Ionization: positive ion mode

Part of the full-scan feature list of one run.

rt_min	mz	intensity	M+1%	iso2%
4.17	627.214	3.8e4	-	-
4.17	762.870	3.8e4	-	-
4.17	754.856	3.6e4	-	-
4.17	937.813	3.5e4	-	-
4.17	537.190	3.5e4	-	-
4.17	544.901	3.5e4	-	-
4.17	643.722	3.4e4	-	-
4.17	636.367	3.1e4	-	-
4.17	547.484	3.0e4	-	-
4.17	634.217	2.9e4	-	-
4.17	948.828	2.9e4	-	-
4.17	538.755	2.7e4	-	-
4.17	538.471	2.7e4	-	-
4.17	545.045	2.6e4	-	-
4.17	546.773	2.1e4	-	-
4.17	761.474	5.7e4	-	-
4.17	556.206	5.6e4	-	-
4.17	637.902	5.5e4	-	-
4.17	640.218	5.3e4	-	-
4.17	771.476	5.2e4	66	-
4.17	770.486	5.2e4	-	-
4.17	642.073	4.7e4	-	-
4.17	550.483	4.6e4	-	-
4.17	553.770	4.4e4	-	-
4.17	549.630	4.1e4	-	-
4.17	550.770	3.9e4	-	-
4.17	541.048	3.8e4	-	-
4.17	642.720	3.7e4	99	-
4.17	557.482	3.7e4	-	-
4.17	761.877	3.6e4	-	-
4.17	771.674	3.6e4	-	-
4.17	636.568	3.5e4	-	-
4.17	647.225	3.3e4	88	-
4.17	640.051	3.2e4	-	-
4.17	642.890	3.1e4	117	-
4.17	948.578	3.0e4	85	-
4.17	649.724	2.8e4	-	-
4.17	549.072	2.6e4	-	-
4.17	548.045	2.2e4	-	-
4.17	554.617	2.0e4	-	-
4.17	811.500	1.7e4	-	-
4.18	771.273	5.8e4	-	-
4.18	556.921	5.8e4	-	-
4.18	770.283	5.5e4	-	-
4.18	653.731	5.3e4	122	-
4.18	562.499	5.2e4	-	-
4.18	780.279	5.1e4	-	-
4.18	779.289	5.0e4	-	-
4.18	780.081	4.8e4	61	-
4.18	556.628	4.8e4	-	-
4.18	644.741	4.6e4	-	-
4.18	650.229	4.5e4	58	-
4.18	562.637	4.3e4	-	-
4.18	555.923	4.3e4	-	-
4.18	652.083	4.3e4	173	-
4.18	771.076	4.2e4	-	-
4.18	653.583	4.1e4	-	-
4.18	780.484	3.9e4	-	-
4.18	779.085	3.8e4	-	-
4.18	561.788	3.8e4	-	-
4.18	947.595	3.7e4	-	-
4.18	557.620	3.7e4	-	-
4.18	649.405	3.6e4	-	-
4.18	560.062	3.5e4	-	-
4.18	770.683	3.4e4	-	-
4.18	649.581	3.4e4	-	-
4.18	958.341	3.4e4	77	-
4.18	560.624	3.3e4	-	-
4.18	556.348	3.3e4	-	-
4.18	969.598	3.3e4	-	-
4.18	656.743	3.2e4	-	-
4.18	563.625	3.1e4	-	-
4.18	562.781	3.1e4	-	-
4.18	959.837	3.0e4	-	-
4.18	647.373	3.0e4	-	-
4.18	656.905	3.0e4	-	-
4.18	779.882	2.9e4	-	-
4.18	647.720	2.8e4	-	-
4.18	551.050	2.8e4	-	-
4.18	969.344	2.8e4	-	-
4.18	959.582	2.7e4	-	-
4.18	970.588	2.7e4	-	-
4.18	656.584	2.3e4	112	-
4.18	778.887	2.1e4	-	-
4.18	568.932	5.4e4	-	-
4.18	562.352	5.3e4	-	-
4.18	569.498	5.2e4	-	-
4.18	563.061	5.2e4	-	-
4.18	569.205	4.8e4	-	-
4.18	646.394	4.1e4	99	-
4.18	788.095	4.0e4	-	-
4.18	567.935	4.0e4	-	-
4.18	568.083	3.9e4	-	-
4.18	563.915	3.8e4	-	-
4.18	654.726	3.8e4	-	-
4.18	559.776	3.6e4	-	-
4.18	570.063	3.5e4	-	-
4.18	787.893	3.5e4	-	-
4.18	566.204	3.4e4	-	-
4.18	561.932	3.4e4	-	-
